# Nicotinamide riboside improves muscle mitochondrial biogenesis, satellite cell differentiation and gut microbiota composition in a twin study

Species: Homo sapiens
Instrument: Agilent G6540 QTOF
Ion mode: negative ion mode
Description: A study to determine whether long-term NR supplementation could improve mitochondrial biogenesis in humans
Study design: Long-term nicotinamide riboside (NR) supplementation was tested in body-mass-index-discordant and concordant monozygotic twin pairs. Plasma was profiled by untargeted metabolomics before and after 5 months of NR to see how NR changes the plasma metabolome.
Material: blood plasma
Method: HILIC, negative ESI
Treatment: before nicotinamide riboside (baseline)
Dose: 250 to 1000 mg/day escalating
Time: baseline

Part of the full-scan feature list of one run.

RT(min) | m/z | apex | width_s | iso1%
6.85 | 378.998 | 1.3e3 | 4 | -
6.85 | 830.999 | 1.2e3 | 32 | -
6.85 | 889.004 | 1.2e3 | 36 | -
6.85 | 380.998 | 1.2e3 | 9 | -
6.85 | 791.007 | 1.1e3 | 9 | -
6.85 | 364.986 | 1.1e3 | 9 | -
6.86 | 414.994 | 1.4e3 | 33 | -
6.86 | 322.993 | 1.4e3 | 29 | -
6.86 | 532.996 | 1.4e3 | 18 | -
6.86 | 478.994 | 1.4e3 | 57 | -
6.86 | 641.000 | 1.3e3 | 7 | -
6.86 | 581.000 | 1.3e3 | 24 | -
6.86 | 252.991 | 1.3e3 | 32 | -
6.86 | 578.993 | 1.3e3 | 19 | -
6.86 | 492.996 | 1.1e3 | 5 | -
6.86 | 762.999 | 1.1e3 | 13 | -
6.87 | 416.999 | 1.6e3 | 7 | -
6.87 | 672.998 | 1.1e3 | 6 | -
6.87 | 937.000 | 1.1e3 | 30 | -
6.87 | 705.002 | 1.1e3 | 10 | -
6.87 | 700.995 | 1.1e3 | 4 | -
6.88 | 446.993 | 1.6e3 | 21 | -
6.88 | 632.997 | 1.5e3 | 100 | -
6.88 | 430.995 | 1.3e3 | 11 | -
6.88 | 312.993 | 1.2e3 | 20 | -
6.88 | 240.993 | 1.1e3 | 9 | -
6.89 | 422.995 | 1.8e3 | 18 | -
6.89 | 586.998 | 1.6e3 | 79 | -
6.89 | 338.998 | 1.5e3 | 5 | -
6.89 | 514.996 | 1.4e3 | 34 | -
6.89 | 590.994 | 1.4e3 | 68 | -
6.89 | 530.994 | 1.4e3 | 6 | -
6.89 | 709.003 | 1.3e3 | 12 | -
6.89 | 642.996 | 1.1e3 | 6 | -
6.89 | 761.005 | 1.1e3 | 5 | -
6.90 | 286.979 | 1.4e3 | 9 | -
6.90 | 360.988 | 1.3e3 | 6 | -
6.91 | 226.978 | 1.4e3 | 4 | -
6.91 | 500.995 | 1.4e3 | 13 | -
6.91 | 620.997 | 1.3e3 | 20 | -
6.91 | 613.001 | 1.2e3 | 9 | -
6.92 | 622.996 | 1.5e3 | 85 | -
6.92 | 476.993 | 1.5e3 | 109 | -
6.92 | 524.993 | 1.5e3 | 45 | -
6.92 | 284.997 | 1.3e3 | 14 | -
6.92 | 378.991 | 1.2e3 | 6 | -
6.93 | 619.004 | 1.3e3 | 6 | -
6.93 | 316.993 | 1.2e3 | 17 | -
6.93 | 781.001 | 1.2e3 | 57 | -
6.93 | 622.993 | 1.2e3 | 9 | -
6.93 | 793.004 | 1.1e3 | 64 | -
6.94 | 434.993 | 1.5e3 | 28 | -
6.94 | 663.001 | 1.5e3 | 45 | -
6.94 | 466.995 | 1.5e3 | 29 | -
6.94 | 394.993 | 1.5e3 | 10 | -
6.94 | 334.994 | 1.5e3 | 6 | -
6.94 | 320.996 | 1.3e3 | 11 | -
6.94 | 727.001 | 1.2e3 | 10 | -
6.95 | 342.988 | 1.8e3 | 8 | -
6.95 | 538.991 | 1.4e3 | 36 | -
6.95 | 526.995 | 1.4e3 | 57 | -
6.95 | 380.997 | 1.3e3 | 7 | -
6.95 | 316.987 | 1.3e3 | 21 | -
6.95 | 604.997 | 1.3e3 | 13 | -
6.95 | 657.000 | 1.2e3 | 33 | -
6.95 | 779.001 | 1.2e3 | 34 | -
6.95 | 168.990 | 1.2e3 | 6 | -
6.95 | 787.002 | 1.1e3 | 17 | -
6.95 | 721.000 | 1.1e3 | 17 | -
6.95 | 835.003 | 1.0e3 | 43 | -
6.96 | 452.992 | 1.8e3 | 18 | -
6.96 | 552.995 | 1.6e3 | 20 | -
6.96 | 597.001 | 1.3e3 | 28 | -
6.96 | 579.000 | 1.3e3 | 43 | -
6.96 | 674.994 | 1.2e3 | 6 | -
6.96 | 867.004 | 1.2e3 | 42 | -
6.96 | 230.987 | 1.1e3 | 8 | -
6.97 | 442.994 | 1.5e3 | 13 | -
6.97 | 706.996 | 1.2e3 | 7 | -
6.97 | 304.988 | 1.2e3 | 11 | -
6.97 | 823.001 | 1.0e3 | 47 | -
6.98 | 456.992 | 1.6e3 | 42 | -
6.98 | 534.995 | 1.4e3 | 73 | -
6.98 | 402.992 | 1.4e3 | 30 | -
6.98 | 254.989 | 1.3e3 | 35 | -
6.98 | 733.003 | 1.2e3 | 32 | -
6.98 | 558.991 | 1.2e3 | 13 | -
6.98 | 763.001 | 1.1e3 | 28 | -
6.98 | 280.989 | 1.1e3 | 10 | -
6.99 | 398.996 | 1.5e3 | 8 | -
6.99 | 480.995 | 1.5e3 | 48 | -
6.99 | 520.991 | 1.4e3 | 13 | -
6.99 | 412.993 | 1.3e3 | 27 | -
6.99 | 725.000 | 1.3e3 | 65 | -
6.99 | 819.000 | 1.2e3 | 36 | -
7.00 | 582.991 | 1.4e3 | 7 | -
7.00 | 340.985 | 1.3e3 | 6 | -
7.00 | 386.987 | 1.3e3 | 5 | -
7.00 | 730.998 | 1.2e3 | 19 | -
7.00 | 790.996 | 1.2e3 | 11 | -
7.00 | 496.992 | 1.1e3 | 15 | -
7.00 | 927.001 | 1.1e3 | 8 | -
7.01 | 644.998 | 1.6e3 | 81 | -
7.01 | 352.988 | 1.6e3 | 7 | -
7.01 | 647.000 | 1.5e3 | 65 | -
7.01 | 532.992 | 1.4e3 | 6 | -
7.01 | 336.991 | 1.3e3 | 29 | -
7.01 | 729.000 | 1.3e3 | 49 | -
7.01 | 378.995 | 1.2e3 | 10 | -
7.01 | 430.989 | 1.2e3 | 4 | -
7.01 | 679.001 | 1.2e3 | 26 | -
7.02 | 416.996 | 1.6e3 | 67 | -
7.02 | 530.999 | 1.5e3 | 24 | -
7.02 | 415.001 | 1.5e3 | 4 | -
7.02 | 648.998 | 1.4e3 | 39 | -
7.02 | 813.002 | 1.2e3 | 34 | -
7.02 | 711.005 | 1.2e3 | 9 | -
7.02 | 291.007 | 1.1e3 | 5 | -
7.04 | 560.990 | 1.2e3 | 6 | -
7.04 | 839.002 | 1.2e3 | 80 | -
7.04 | 825.004 | 1.1e3 | 34 | -
7.05 | 340.996 | 1.5e3 | 13 | -
7.05 | 616.998 | 1.3e3 | 38 | -
7.05 | 180.989 | 1.3e3 | 27 | -
7.05 | 767.002 | 1.3e3 | 21 | -
7.05 | 272.995 | 1.1e3 | 25 | -
7.05 | 807.005 | 1.1e3 | 20 | -
7.05 | 538.998 | 1.1e3 | 5 | -
7.06 | 488.993 | 1.7e3 | 17 | -
7.06 | 342.985 | 1.5e3 | 3 | -
7.06 | 370.997 | 1.5e3 | 9 | -
7.06 | 582.997 | 1.4e3 | 43 | -
7.06 | 544.998 | 1.2e3 | 9 | -
7.06 | 560.999 | 1.2e3 | 20 | -
7.06 | 753.002 | 1.2e3 | 21 | -
7.07 | 448.995 | 1.3e3 | 14 | -
7.07 | 394.990 | 1.2e3 | 9 | -
7.07 | 247.000 | 1.1e3 | 10 | -
7.08 | 446.988 | 1.4e3 | 8 | -
7.08 | 624.997 | 1.2e3 | 48 | -
7.08 | 298.996 | 1.1e3 | 9 | -
7.08 | 640.995 | 1.1e3 | 29 | -
7.09 | 562.996 | 1.4e3 | 79 | -
7.09 | 280.985 | 1.2e3 | 10 | -
7.09 | 320.998 | 1.2e3 | 3 | -
7.09 | 875.006 | 1.1e3 | 4 | -
7.09 | 316.990 | 1.1e3 | 5 | -
7.10 | 400.991 | 1.7e3 | 31 | -
7.10 | 446.996 | 1.6e3 | 24 | -
7.10 | 334.990 | 1.5e3 | 24 | -
7.10 | 494.993 | 1.3e3 | 34 | -
7.10 | 811.003 | 1.3e3 | 23 | -
7.10 | 292.987 | 1.2e3 | 37 | -
7.11 | 226.988 | 1.4e3 | 6 | -
7.11 | 707.002 | 1.3e3 | 10 | -
7.11 | 606.997 | 1.2e3 | 37 | -
7.11 | 731.002 | 1.1e3 | 26 | -
7.12 | 322.992 | 1.6e3 | 31 | -
7.12 | 404.994 | 1.5e3 | 16 | -
7.12 | 817.007 | 1.0e3 | 3 | -
7.13 | 672.998 | 1.5e3 | 26 | -
7.13 | 600.997 | 1.4e3 | 85 | -
7.13 | 552.999 | 1.4e3 | 10 | -
7.13 | 759.001 | 1.3e3 | 31 | -
7.13 | 701.001 | 1.2e3 | 37 | -
7.13 | 610.996 | 1.2e3 | 75 | -
7.14 | 424.987 | 1.4e3 | 5 | -
7.14 | 670.998 | 1.4e3 | 29 | -
7.14 | 704.998 | 1.3e3 | 95 | -
7.14 | 669.004 | 1.2e3 | 7 | -
7.14 | 612.996 | 1.2e3 | 42 | -
7.15 | 516.996 | 1.4e3 | 40 | -
7.15 | 568.997 | 1.2e3 | 28 | -
7.15 | 290.991 | 1.2e3 | 6 | -
7.15 | 697.000 | 1.2e3 | 70 | -
7.15 | 622.991 | 1.1e3 | 8 | -
7.16 | 486.996 | 1.7e3 | 62 | -
7.16 | 346.992 | 1.6e3 | 23 | -
7.16 | 340.996 | 1.3e3 | 12 | -
7.16 | 581.001 | 1.2e3 | 15 | -
7.16 | 370.989 | 1.2e3 | 8 | -
7.16 | 537.002 | 1.1e3 | 4 | -
7.16 | 674.995 | 1.1e3 | 13 | -
7.16 | 789.001 | 1.0e3 | 15 | -
7.17 | 390.996 | 1.7e3 | 25 | -
7.17 | 484.993 | 1.7e3 | 144 | -
7.17 | 256.987 | 1.6e3 | 75 | -
7.17 | 638.998 | 1.3e3 | 48 | -
7.17 | 257.003 | 1.3e3 | 9 | -
7.17 | 458.995 | 1.2e3 | 5 | -
7.17 | 410.993 | 1.1e3 | 14 | -
7.17 | 730.996 | 1.1e3 | 9 | -
7.17 | 366.995 | 1.1e3 | 2 | -
7.18 | 306.998 | 1.6e3 | 24 | -
7.18 | 502.995 | 1.4e3 | 37 | -
7.18 | 566.995 | 1.3e3 | 30 | -
7.18 | 532.992 | 1.3e3 | 6 | -
7.18 | 442.995 | 1.2e3 | 13 | -
7.19 | 572.994 | 1.8e3 | 96 | -
7.19 | 452.995 | 1.7e3 | 43 | -
7.19 | 372.994 | 1.5e3 | 17 | -
7.19 | 384.993 | 1.4e3 | 55 | -
7.19 | 632.997 | 1.4e3 | 17 | -
7.19 | 512.993 | 1.3e3 | 32 | -
7.19 | 608.998 | 1.2e3 | 18 | -
7.19 | 718.997 | 1.1e3 | 31 | -
7.20 | 356.990 | 1.6e3 | 6 | -
7.20 | 266.991 | 1.4e3 | 8 | -
7.20 | 634.997 | 1.4e3 | 57 | -
7.20 | 570.996 | 1.3e3 | 36 | -
7.20 | 342.990 | 1.3e3 | 14 | -
7.20 | 681.002 | 1.2e3 | 9 | -
7.20 | 398.997 | 1.1e3 | 9 | -
7.20 | 274.987 | 1.1e3 | 9 | -
7.20 | 803.002 | 1.1e3 | 31 | -
7.20 | 236.980 | 1.1e3 | 20 | -
7.21 | 338.991 | 1.6e3 | 26 | -
7.21 | 594.995 | 1.5e3 | 38 | -
7.21 | 516.991 | 1.4e3 | 13 | -
7.21 | 741.000 | 1.4e3 | 68 | -
7.21 | 394.988 | 1.4e3 | 39 | -
7.21 | 378.995 | 1.4e3 | 28 | -
7.21 | 710.998 | 1.3e3 | 23 | -
7.21 | 538.997 | 1.2e3 | 10 | -
7.21 | 891.004 | 1.2e3 | 53 | -
7.21 | 694.999 | 1.2e3 | 12 | -
7.21 | 841.002 | 1.1e3 | 101 | -
7.22 | 438.994 | 1.7e3 | 57 | -
7.22 | 598.997 | 1.4e3 | 127 | -
7.22 | 474.993 | 1.4e3 | 45 | -
7.22 | 488.988 | 1.4e3 | 4 | -
7.22 | 531.001 | 1.3e3 | 6 | -
7.22 | 785.003 | 1.1e3 | 37 | -
7.23 | 464.996 | 1.5e3 | 56 | -
7.23 | 659.000 | 1.1e3 | 18 | -
7.23 | 364.993 | 1.1e3 | 19 | -
7.23 | 797.005 | 1.1e3 | 16 | -
7.24 | 450.991 | 1.8e3 | 26 | -
7.24 | 556.995 | 1.8e3 | 32 | -
7.24 | 298.995 | 1.5e3 | 28 | -
7.24 | 354.986 | 1.4e3 | 6 | -
7.24 | 544.995 | 1.3e3 | 29 | -
7.24 | 394.993 | 1.3e3 | 6 | -
7.24 | 520.995 | 1.2e3 | 10 | -
7.25 | 296.996 | 1.8e3 | 50 | -
7.25 | 546.997 | 1.7e3 | 63 | -
7.25 | 500.993 | 1.6e3 | 40 | -
7.25 | 352.993 | 1.5e3 | 12 | -
7.25 | 492.995 | 1.2e3 | 31 | -
7.25 | 366.993 | 1.2e3 | 5 | -
7.25 | 668.999 | 1.1e3 | 56 | -
7.26 | 370.995 | 1.6e3 | 13 | -
7.26 | 528.995 | 1.4e3 | 54 | -
7.26 | 642.995 | 1.3e3 | 14 | -
7.26 | 416.991 | 1.3e3 | 5 | -
7.26 | 320.995 | 1.3e3 | 12 | -
7.26 | 304.986 | 1.2e3 | 3 | -
7.26 | 769.000 | 1.1e3 | 60 | -
7.26 | 560.991 | 1.1e3 | 7 | -
7.27 | 712.999 | 1.4e3 | 43 | -
7.27 | 444.992 | 1.3e3 | 24 | -
7.28 | 336.988 | 1.5e3 | 4 | -
7.28 | 558.995 | 1.5e3 | 25 | -
7.28 | 530.991 | 1.3e3 | 6 | -
7.28 | 737.001 | 1.2e3 | 24 | -
7.28 | 650.995 | 1.1e3 | 24 | -
7.29 | 602.997 | 1.4e3 | 64 | -
7.29 | 240.990 | 1.4e3 | 20 | -
7.29 | 424.992 | 1.3e3 | 33 | -
7.29 | 786.997 | 1.2e3 | 26 | -
7.29 | 679.001 | 1.1e3 | 24 | -
7.30 | 364.987 | 1.6e3 | 5 | -
7.30 | 316.989 | 1.3e3 | 9 | -
7.30 | 430.993 | 1.2e3 | 21 | -
7.30 | 238.995 | 1.1e3 | 21 | -
7.31 | 498.996 | 1.6e3 | 57 | -
7.31 | 538.994 | 1.5e3 | 20 | -
7.31 | 388.996 | 1.4e3 | 23 | -
7.31 | 630.999 | 1.3e3 | 88 | -
7.31 | 576.997 | 1.3e3 | 37 | -
7.31 | 744.990 | 1.2e3 | 9 | -
7.31 | 462.997 | 1.1e3 | 18 | -
7.31 | 412.987 | 1.0e3 | 4 | -
7.32 | 520.994 | 1.5e3 | 97 | -
7.32 | 382.996 | 1.5e3 | 41 | -
7.33 | 550.997 | 1.4e3 | 17 | -
7.33 | 693.001 | 1.2e3 | 6 | -
7.33 | 406.986 | 1.2e3 | 5 | -
7.33 | 405.000 | 1.1e3 | 5 | -
7.33 | 278.990 | 1.1e3 | 16 | -
7.34 | 522.995 | 1.4e3 | 18 | -
7.34 | 618.999 | 1.4e3 | 76 | -
7.34 | 290.993 | 1.2e3 | 3 | -
7.34 | 689.002 | 1.1e3 | 4 | -
7.35 | 230.989 | 1.4e3 | 51 | -
7.35 | 743.000 | 1.1e3 | 59 | -
7.36 | 456.993 | 1.7e3 | 34 | -
7.36 | 368.996 | 1.5e3 | 4 | -
7.36 | 356.990 | 1.5e3 | 3 | -
7.36 | 406.991 | 1.4e3 | 29 | -
7.36 | 360.993 | 1.2e3 | 35 | -
7.36 | 760.999 | 1.1e3 | 38 | -
7.37 | 454.996 | 1.7e3 | 45 | -
7.37 | 466.993 | 1.6e3 | 48 | -
7.37 | 226.993 | 1.3e3 | 17 | -
7.37 | 348.994 | 1.2e3 | 18 | -
7.37 | 590.994 | 1.2e3 | 36 | -
7.37 | 354.996 | 1.1e3 | 5 | -
7.38 | 398.995 | 1.2e3 | 15 | -
7.38 | 474.991 | 1.1e3 | 12 | -
7.39 | 318.982 | 1.8e3 | 8 | -
7.39 | 636.998 | 1.4e3 | 52 | -
7.39 | 400.997 | 1.2e3 | 6 | -
7.39 | 286.995 | 1.2e3 | 7 | -
7.39 | 681.005 | 1.1e3 | 4 | -
7.39 | 506.999 | 1.1e3 | 5 | -
7.40 | 238.858 | 1.6e3 | 13 | -
7.40 | 330.991 | 1.0e3 | 6 | -
7.41 | 462.993 | 1.3e3 | 38 | -
7.41 | 700.997 | 1.1e3 | 14 | -
7.41 | 674.995 | 1.1e3 | 15 | -
7.42 | 472.997 | 1.7e3 | 10 | -
7.42 | 496.994 | 1.4e3 | 29 | -
7.42 | 368.992 | 1.3e3 | 7 | -
7.42 | 486.991 | 1.3e3 | 10 | -
7.42 | 448.993 | 1.3e3 | 16 | -
7.42 | 798.998 | 1.1e3 | 54 | -
7.42 | 282.985 | 1.1e3 | 8 | -
7.43 | 378.992 | 1.6e3 | 4 | -
7.43 | 732.999 | 1.2e3 | 33 | -
7.44 | 422.995 | 1.7e3 | 46 | -
7.44 | 450.995 | 1.6e3 | 8 | -
7.44 | 714.998 | 1.2e3 | 42 | -
7.44 | 286.978 | 1.1e3 | 11 | -
7.45 | 190.928 | 1.8e3 | 12 | -
7.45 | 420.994 | 1.5e3 | 24 | -
7.45 | 226.978 | 1.4e3 | 4 | -
7.45 | 334.994 | 1.2e3 | 6 | -
7.45 | 223.001 | 1.1e3 | 18 | -
7.46 | 341.002 | 1.6e3 | 19 | -
7.46 | 524.995 | 1.3e3 | 90 | -
7.46 | 710.998 | 1.2e3 | 24 | -
7.46 | 354.991 | 1.1e3 | 14 | -
7.46 | 610.991 | 1.1e3 | 7 | -
7.46 | 737.000 | 1.1e3 | 71 | -
7.46 | 708.999 | 1.1e3 | 15 | -
7.47 | 564.996 | 1.5e3 | 57 | -
7.47 | 426.985 | 1.4e3 | 7 | -
7.48 | 312.990 | 1.6e3 | 22 | -
7.48 | 488.993 | 1.5e3 | 15 | -
7.48 | 418.989 | 1.4e3 | 8 | -
7.48 | 274.993 | 1.4e3 | 29 | -
7.49 | 318.987 | 1.6e3 | 3 | -
7.49 | 552.996 | 1.6e3 | 24 | -
7.49 | 146.939 | 1.4e3 | 13 | -
7.49 | 404.996 | 1.2e3 | 10 | -
7.49 | 512.998 | 1.2e3 | 9 | -
7.49 | 532.990 | 1.2e3 | 5 | -
7.49 | 638.996 | 1.2e3 | 25 | -
7.50 | 372.991 | 1.4e3 | 6 | -
7.50 | 692.998 | 1.2e3 | 27 | -
7.51 | 633.000 | 1.2e3 | 7 | -
7.51 | 442.991 | 1.2e3 | 22 | -
7.51 | 413.000 | 1.1e3 | 5 | -
7.53 | 434.996 | 1.4e3 | 24 | -
7.53 | 340.995 | 1.3e3 | 9 | -
7.53 | 396.992 | 1.3e3 | 18 | -
7.53 | 331.002 | 1.1e3 | 4 | -
7.54 | 316.989 | 1.3e3 | 26 | -
7.54 | 510.998 | 1.1e3 | 9 | -
7.54 | 260.997 | 1.1e3 | 50 | -
7.55 | 370.995 | 1.5e3 | 12 | -
7.55 | 536.997 | 1.5e3 | 91 | -
7.55 | 524.987 | 1.2e3 | 7 | -
7.55 | 688.998 | 1.1e3 | 18 | -
7.55 | 673.002 | 1.1e3 | 15 | -
7.56 | 366.999 | 1.5e3 | 4 | -
7.56 | 600.991 | 1.2e3 | 8 | -
7.57 | 158.980 | 1.7e3 | 7 | -
7.57 | 164.836 | 1.4e3 | 12 | -
7.57 | 240.992 | 1.3e3 | 22 | -
7.57 | 733.005 | 1.2e3 | 12 | -
7.57 | 730.998 | 1.1e3 | 7 | -
7.57 | 632.989 | 1.1e3 | 6 | -
7.57 | 428.994 | 1.1e3 | 12 | -
7.59 | 526.995 | 1.3e3 | 10 | -
7.59 | 544.991 | 1.2e3 | 6 | -
7.60 | 390.998 | 1.6e3 | 7 | -
7.60 | 492.992 | 1.3e3 | 19 | -
7.61 | 825.001 | 1.1e3 | 22 | -
7.61 | 797.004 | 1.1e3 | 30 | -
7.61 | 444.987 | 1.1e3 | 6 | -
7.62 | 450.990 | 1.4e3 | 13 | -
7.63 | 402.996 | 1.3e3 | 11 | -
7.63 | 328.989 | 1.1e3 | 6 | -
7.63 | 809.004 | 1.1e3 | 34 | -
7.64 | 446.994 | 1.2e3 | 16 | -
7.65 | 440.995 | 1.7e3 | 24 | -
7.65 | 472.996 | 1.5e3 | 12 | -
7.65 | 584.998 | 1.4e3 | 19 | -
